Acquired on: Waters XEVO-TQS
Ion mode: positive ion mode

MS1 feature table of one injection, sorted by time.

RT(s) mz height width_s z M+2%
312 88.723 2.3e6 24 - -
313 172.634 3.1e6 37 - -
313 121.622 2.7e6 6 - -
313 194.652 2.7e6 12 - -
313 116.821 2.6e6 40 - -
314 148.312 3.0e6 7 - -
314 692.099 2.9e6 5 - -
314 691.843 2.8e6 4 - -
314 256.993 2.7e6 17 - -
314 691.779 2.6e6 4 - -
314 256.673 2.0e6 9 - -
315 173.466 3.5e6 38 - -
315 192.091 3.2e6 110 - -
315 216.477 3.1e6 17 - -
315 256.609 3.0e6 27 - -
315 227.358 2.8e6 29 - -
315 133.015 2.6e6 16 - -
315 120.534 2.6e6 11 - -
316 692.163 3.3e6 4 - -
316 176.346 3.2e6 47 - -
316 177.690 3.1e6 17 - -
316 217.117 3.1e6 34 - -
316 578.810 3.0e6 5 - -
316 132.567 2.9e6 8 - -
316 110.741 2.4e6 8 - -
316 256.353 2.4e6 10 - -
317 577.530 3.5e6 5 - -
317 578.682 3.0e6 6 - -
317 138.519 2.3e6 16 - -
318 652.928 3.7e6 6 - -
318 578.618 3.6e6 7 - -
318 653.184 3.6e6 5 - -
318 653.312 3.4e6 5 - -
318 256.865 3.1e6 30 - -
318 652.992 2.9e6 5 - -
318 129.942 2.5e6 10 - -
318 256.801 2.3e6 16 - -
319 139.159 2.9e6 19 - -
319 127.894 2.3e6 17 - -
320 143.063 2.7e6 19 - -
